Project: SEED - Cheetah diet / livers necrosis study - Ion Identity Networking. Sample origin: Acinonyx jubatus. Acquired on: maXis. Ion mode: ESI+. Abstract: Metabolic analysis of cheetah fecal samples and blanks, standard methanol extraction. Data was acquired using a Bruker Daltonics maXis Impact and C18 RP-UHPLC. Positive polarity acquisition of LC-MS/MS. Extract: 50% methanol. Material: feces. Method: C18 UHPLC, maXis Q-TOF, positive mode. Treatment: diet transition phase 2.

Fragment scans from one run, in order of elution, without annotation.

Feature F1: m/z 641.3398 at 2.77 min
{"mz": [127.0887, 157.0998, 206.1178, 217.1536, 234.1130, 235.1433, 261.1237, 262.1265, 360.1939, 477.2697], "int": [138, 144, 217, 238, 286, 353, 999, 192, 241, 131]}

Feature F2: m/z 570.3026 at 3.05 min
{"mz": [86.0989, 134.0606, 136.0746, 162.0552, 163.0566, 225.1613, 245.1825, 247.1476, 275.1382, 308.1161], "int": [60, 163, 80, 999, 66, 79, 77, 95, 543, 53]}

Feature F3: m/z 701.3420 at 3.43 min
{"mz": [104.0529, 159.0594, 220.1344, 245.1865, 248.1289, 267.1171, 293.0956, 294.0993, 406.1798, 644.0057], "int": [192, 205, 397, 146, 236, 394, 999, 185, 319, 161]}

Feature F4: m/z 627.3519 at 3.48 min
{"mz": [110.0720, 209.1377, 235.1203, 484.8076, 542.0122, 568.3470, 585.3750, 624.0349, 625.0374, 627.3612], "int": [86, 76, 79, 44, 57, 48, 85, 999, 175, 61]}

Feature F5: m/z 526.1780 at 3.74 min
{"mz": [387.1835, 405.1923, 423.2074, 467.1426, 485.1520, 486.1548, 503.1626, 504.1658, 505.1629, 521.1729], "int": [99, 91, 39, 48, 588, 172, 999, 260, 87, 47]}

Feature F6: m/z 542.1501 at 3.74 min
{"mz": [385.1461, 386.1536, 403.1582, 404.1606, 421.1683, 422.1687, 485.1515, 501.1231, 503.1643, 519.1356], "int": [667, 212, 844, 201, 999, 233, 440, 347, 789, 303]}

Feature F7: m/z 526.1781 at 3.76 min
{"mz": [369.1454, 370.1827, 387.1819, 405.1904, 406.1972, 485.1473, 486.1502, 487.1571, 503.1641, 504.1693], "int": [60, 63, 120, 68, 72, 448, 113, 54, 999, 134]}

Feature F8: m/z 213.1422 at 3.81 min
{"mz": [90.9040, 95.0082, 111.0386, 113.0161, 127.0310, 129.0488, 130.0528, 131.0285, 145.0421, 213.1407], "int": [194, 210, 765, 291, 251, 999, 163, 193, 293, 187]}

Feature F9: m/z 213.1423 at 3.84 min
{"mz": [95.0069, 111.0381, 113.0171, 127.0337, 129.0483, 131.0281, 131.9290, 145.0428, 195.1307, 213.1428], "int": [254, 530, 289, 170, 999, 146, 140, 243, 147, 179]}

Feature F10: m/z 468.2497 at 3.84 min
{"mz": [150.0562, 159.0902, 281.1298, 282.1337, 285.1597, 286.1635, 301.1524, 343.1677, 344.1739, 345.1801], "int": [225, 50, 115, 52, 181, 66, 132, 204, 999, 160]}

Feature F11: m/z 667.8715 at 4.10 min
{"mz": [70.0669, 169.1329, 183.1490, 211.1447, 229.1549, 230.1573, 308.1964, 370.1313, 622.0294, 623.0399], "int": [79, 107, 105, 132, 999, 228, 115, 118, 476, 68]}

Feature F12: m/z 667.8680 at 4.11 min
{"mz": [70.0659, 169.1331, 183.1483, 197.1342, 211.1448, 229.1546, 230.1611, 442.1968, 622.0231, 623.0303], "int": [68, 107, 69, 82, 119, 999, 104, 70, 591, 79]}

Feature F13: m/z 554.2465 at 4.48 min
{"mz": [403.2518, 520.2277, 536.2368, 554.2469], "int": [43, 41, 100, 999]}

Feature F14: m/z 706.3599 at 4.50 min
{"mz": [458.1529, 458.2104, 459.2122, 460.2156, 582.2722, 583.2806, 644.0085, 706.3602], "int": [33, 999, 310, 63, 58, 40, 71, 586]}

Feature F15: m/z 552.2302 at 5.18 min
{"mz": [395.2263, 396.2278, 413.2374, 414.2389, 431.2500, 493.1937, 494.1970, 511.2038, 512.2086, 529.2152], "int": [687, 266, 959, 238, 318, 999, 266, 981, 309, 345]}

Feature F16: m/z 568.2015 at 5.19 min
{"mz": [409.1888, 410.1987, 411.1980, 412.2020, 429.2109, 430.2133, 493.1934, 509.1632, 511.2028, 529.2134], "int": [114, 87, 999, 287, 450, 154, 110, 104, 106, 88]}

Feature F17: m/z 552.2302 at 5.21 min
{"mz": [395.2266, 413.2369, 414.2413, 431.2481, 493.1935, 494.1962, 511.2040, 512.2042, 529.2146, 547.2243], "int": [611, 794, 191, 295, 639, 232, 999, 315, 821, 231]}

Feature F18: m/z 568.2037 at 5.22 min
{"mz": [409.1967, 410.2025, 411.1984, 412.2018, 413.2001, 429.2094, 430.2138, 509.1642, 511.2006, 527.1779], "int": [96, 80, 999, 272, 80, 413, 105, 205, 96, 125]}

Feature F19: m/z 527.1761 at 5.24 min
{"mz": [395.2283, 409.1906, 410.1946, 411.1992, 412.1992, 413.2348, 429.2083, 430.2128, 493.1898, 511.2001], "int": [109, 169, 109, 999, 236, 158, 315, 109, 148, 126]}

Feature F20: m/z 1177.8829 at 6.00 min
{"mz": [339.2671, 355.2639, 357.2797, 358.2816, 373.2746, 374.2780, 375.2889, 376.2943, 784.5783, 785.5900], "int": [69, 109, 999, 274, 184, 70, 123, 53, 48, 51]}

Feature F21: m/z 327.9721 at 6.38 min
{"mz": [68.9950, 114.0114, 116.9918, 142.0069, 144.0016, 264.9857, 291.9966, 293.0029, 295.0032, 327.9711], "int": [94, 86, 99, 383, 134, 349, 524, 135, 111, 999]}

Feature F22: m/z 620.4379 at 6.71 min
{"mz": [331.9510, 393.9709, 413.9753, 415.9733, 455.9896, 475.9951, 477.9906, 540.0063, 541.0099, 558.0159], "int": [89, 199, 114, 122, 181, 189, 349, 999, 95, 237]}

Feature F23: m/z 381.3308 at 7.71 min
{"mz": [111.0381, 127.0345, 129.0474, 130.0474, 145.0425, 347.2924, 363.3191, 364.3239, 365.2976, 381.3300], "int": [119, 52, 254, 57, 150, 54, 112, 75, 75, 999]}

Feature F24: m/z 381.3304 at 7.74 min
{"mz": [111.0371, 113.0177, 127.0336, 129.0479, 131.0292, 145.0429, 363.3209, 364.3205, 365.2986, 381.3305], "int": [90, 41, 95, 278, 45, 215, 171, 58, 84, 999]}

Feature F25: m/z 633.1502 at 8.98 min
{"mz": [223.0644, 225.0562, 285.0103, 299.0671, 301.0609, 355.0705, 356.0721, 357.0680, 358.0674, 633.1502], "int": [96, 55, 60, 48, 47, 82, 89, 177, 55, 999]}

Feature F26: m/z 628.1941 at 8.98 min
{"mz": [223.0639, 225.0421, 281.0508, 285.0107, 299.0629, 355.0699, 356.0701, 357.0677, 359.0293, 371.1003], "int": [494, 169, 176, 366, 375, 999, 357, 190, 215, 193]}

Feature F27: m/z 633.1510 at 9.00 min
{"mz": [223.0629, 225.0606, 285.0121, 299.0645, 301.0618, 355.0710, 356.0692, 357.0687, 358.0722, 633.1509], "int": [159, 83, 77, 81, 102, 107, 148, 206, 85, 999]}

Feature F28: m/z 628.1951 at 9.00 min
{"mz": [223.0626, 266.9995, 285.0107, 299.0609, 300.0632, 355.0690, 356.0710, 357.0691, 359.0291, 371.1018], "int": [539, 177, 341, 364, 153, 999, 257, 222, 245, 218]}

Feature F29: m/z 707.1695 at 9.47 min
{"mz": [223.0647, 299.0628, 301.0609, 355.0692, 356.0719, 357.0680, 361.0235, 372.1028, 431.0888, 707.1694], "int": [61, 29, 36, 76, 46, 79, 30, 28, 37, 999]}

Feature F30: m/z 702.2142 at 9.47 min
{"mz": [223.0643, 285.0109, 299.0623, 341.0191, 355.0701, 356.0712, 357.0681, 359.0287, 371.1010, 429.0899], "int": [410, 202, 438, 184, 999, 361, 210, 335, 259, 242]}

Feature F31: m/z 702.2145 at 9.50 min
{"mz": [223.0634, 285.0097, 299.0630, 341.0177, 355.0702, 356.0714, 357.0677, 359.0272, 371.0999, 429.0915], "int": [394, 305, 351, 153, 999, 249, 242, 274, 174, 178]}

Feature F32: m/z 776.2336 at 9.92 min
{"mz": [223.0638, 281.0511, 285.0106, 299.0627, 355.0702, 356.0712, 357.0683, 359.0283, 371.1018, 429.0898], "int": [333, 168, 232, 423, 999, 355, 216, 334, 278, 212]}

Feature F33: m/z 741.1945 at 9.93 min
{"mz": [149.0452, 167.0562, 225.0439, 239.0943, 281.0516, 299.0622, 300.0640, 341.0162, 359.0285, 415.0370], "int": [456, 308, 211, 286, 443, 999, 285, 211, 535, 261]}

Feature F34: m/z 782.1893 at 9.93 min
{"mz": [223.0641, 299.0628, 300.0622, 301.0584, 355.0730, 356.0680, 357.0680, 358.0679, 373.0981, 782.1889], "int": [50, 68, 40, 47, 103, 105, 152, 82, 46, 999]}

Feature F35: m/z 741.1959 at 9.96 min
{"mz": [147.0658, 149.0452, 167.0556, 225.0431, 281.0505, 299.0606, 300.0625, 341.0189, 359.0284, 415.0366], "int": [232, 365, 259, 344, 466, 999, 339, 261, 450, 306]}

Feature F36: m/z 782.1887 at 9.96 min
{"mz": [225.0622, 285.0085, 299.0742, 301.0595, 355.0745, 356.0671, 357.0662, 358.0685, 431.0919, 782.1894], "int": [50, 50, 54, 71, 108, 126, 190, 56, 69, 999]}

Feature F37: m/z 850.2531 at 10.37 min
{"mz": [223.0637, 285.0096, 299.0620, 355.0700, 356.0712, 357.0691, 359.0292, 371.1000, 372.1035, 429.0887], "int": [237, 183, 241, 999, 265, 187, 283, 392, 137, 235]}

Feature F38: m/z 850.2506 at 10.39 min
{"mz": [223.0636, 285.0108, 299.0623, 341.0186, 355.0707, 356.0707, 357.0687, 359.0287, 371.1019, 429.0888], "int": [238, 195, 280, 168, 999, 368, 229, 300, 333, 229]}

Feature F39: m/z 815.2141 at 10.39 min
{"mz": [149.0441, 221.0840, 225.0431, 239.0949, 281.0516, 299.0621, 355.0698, 356.0720, 357.0674, 359.0289], "int": [175, 202, 166, 316, 218, 445, 999, 382, 171, 200]}

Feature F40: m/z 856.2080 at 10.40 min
{"mz": [223.0644, 299.0629, 355.0712, 356.0701, 357.0685, 358.0681, 359.0286, 361.0291, 372.1016, 856.2064], "int": [146, 205, 392, 295, 470, 192, 146, 168, 128, 999]}

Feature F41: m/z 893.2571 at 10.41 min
{"mz": [281.0505, 285.0114, 299.0605, 341.0197, 355.0712, 356.0728, 357.0674, 359.0284, 371.1024, 429.0922], "int": [139, 108, 224, 135, 999, 265, 145, 232, 116, 210]}

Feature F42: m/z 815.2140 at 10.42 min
{"mz": [149.0444, 221.0850, 239.0945, 281.0495, 285.0123, 299.0605, 355.0707, 356.0721, 357.0660, 359.0266], "int": [266, 348, 479, 402, 330, 658, 999, 400, 298, 184]}

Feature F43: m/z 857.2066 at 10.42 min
{"mz": [223.0677, 287.0038, 355.0686, 356.0720, 357.0714, 359.0329, 359.0707, 373.0982, 855.2069, 857.2100], "int": [84, 89, 131, 170, 250, 96, 84, 92, 999, 878]}

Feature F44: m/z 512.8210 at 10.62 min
{"mz": [226.2189, 253.2653, 254.2471, 255.2503, 271.2765, 281.2934, 282.2796, 283.2827, 299.3042, 318.7925], "int": [183, 255, 885, 261, 123, 119, 999, 483, 201, 149]}

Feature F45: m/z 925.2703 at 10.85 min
{"mz": [223.0642, 299.0627, 341.0181, 355.0705, 356.0715, 357.0685, 359.0297, 371.1015, 372.1019, 429.0898], "int": [191, 303, 154, 999, 357, 239, 332, 436, 155, 360]}

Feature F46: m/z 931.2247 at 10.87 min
{"mz": [299.0624, 355.0691, 356.0714, 357.0685, 358.0681, 360.0304, 372.1025, 431.0866, 929.2256, 931.2233], "int": [175, 305, 253, 450, 219, 131, 157, 155, 999, 715]}

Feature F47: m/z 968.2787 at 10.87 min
{"mz": [299.0613, 341.0181, 355.0694, 356.0691, 357.0682, 359.0297, 371.1006, 429.0883, 430.0918, 445.1188], "int": [280, 177, 999, 386, 189, 274, 313, 459, 164, 153]}

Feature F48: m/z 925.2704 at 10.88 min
{"mz": [223.0639, 285.0102, 299.0616, 355.0705, 356.0719, 357.0673, 359.0291, 371.1008, 429.0890, 430.0891], "int": [210, 154, 265, 999, 323, 180, 293, 382, 289, 169]}

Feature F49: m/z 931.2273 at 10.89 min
{"mz": [355.0697, 356.0713, 357.0680, 358.0672, 361.0284, 372.0994, 373.0990, 431.0889, 929.2260, 931.2228], "int": [286, 208, 401, 183, 135, 123, 136, 138, 999, 809]}

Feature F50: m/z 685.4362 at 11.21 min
{"mz": [683.4545, 685.4362], "int": [5, 999]}

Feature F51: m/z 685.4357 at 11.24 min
{"mz": [685.4357], "int": [999]}

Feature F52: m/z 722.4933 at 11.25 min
{"mz": [495.2679, 496.2690, 551.3293, 552.3348, 607.3909, 608.3963, 663.4537, 664.4514, 685.4357, 686.4406], "int": [112, 34, 123, 40, 86, 35, 67, 34, 999, 295]}

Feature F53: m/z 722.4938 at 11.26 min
{"mz": [495.2665, 496.2698, 551.3280, 552.3308, 607.3911, 608.3982, 663.4543, 685.4364, 686.4381], "int": [117, 41, 111, 44, 103, 40, 67, 999, 301]}

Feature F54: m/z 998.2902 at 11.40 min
{"mz": [223.0625, 299.0626, 341.0179, 355.0696, 356.0705, 359.0304, 371.1007, 372.0993, 429.0882, 445.1175], "int": [132, 303, 135, 999, 362, 210, 444, 244, 371, 176]}

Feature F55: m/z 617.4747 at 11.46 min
{"mz": [351.9514, 393.9740, 413.9794, 477.9918, 540.0047, 558.0151, 559.5176, 560.5225, 561.5266, 615.5825], "int": [45, 62, 48, 76, 164, 46, 999, 402, 47, 95]}

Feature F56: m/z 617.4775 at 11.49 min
{"mz": [158.9629, 477.9906, 540.0081, 558.0083, 559.5173, 560.5200, 561.5281, 615.5822], "int": [41, 57, 108, 60, 999, 334, 81, 55]}

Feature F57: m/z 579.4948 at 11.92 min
{"mz": [64.9802, 158.9679, 216.9256, 270.9701, 368.9939, 577.3895, 577.4960, 579.4962], "int": [65, 59, 59, 48, 50, 59, 49, 999]}

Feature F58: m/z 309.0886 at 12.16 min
{"mz": [121.9667, 186.9944, 188.9915, 218.8674, 227.0377, 228.0193, 229.0146, 230.0182, 268.0614, 270.0594], "int": [184, 177, 188, 329, 236, 415, 467, 205, 999, 460]}

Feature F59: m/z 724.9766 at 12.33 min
{"mz": [214.9163, 582.0174, 681.9567, 683.9517, 685.9498, 701.9622, 702.9630, 703.9600, 711.9551, 713.9514], "int": [99, 79, 146, 209, 124, 999, 223, 455, 217, 97]}

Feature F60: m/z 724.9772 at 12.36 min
{"mz": [582.0198, 681.9532, 683.9525, 684.9598, 685.9515, 701.9622, 702.9630, 703.9625, 711.9549, 713.9532], "int": [87, 126, 215, 58, 84, 999, 117, 416, 167, 107]}

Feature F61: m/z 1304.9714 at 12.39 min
{"mz": [683.9534, 684.9633, 685.9392, 701.9630, 702.9645, 703.9609, 704.9644, 711.9584, 713.9603, 1304.9766], "int": [171, 34, 71, 999, 129, 412, 53, 140, 84, 204]}

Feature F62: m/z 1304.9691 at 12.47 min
{"mz": [683.9553, 684.9731, 685.9661, 701.9630, 702.9681, 703.9598, 704.9590, 711.9601, 713.9575, 1304.9636], "int": [260, 54, 65, 999, 181, 401, 73, 233, 96, 270]}

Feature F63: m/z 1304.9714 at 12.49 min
{"mz": [622.0282, 683.9520, 685.9484, 701.8787, 701.9581, 702.9656, 703.9615, 704.9572, 711.9532, 1304.9752], "int": [54, 179, 117, 48, 999, 134, 398, 44, 189, 266]}
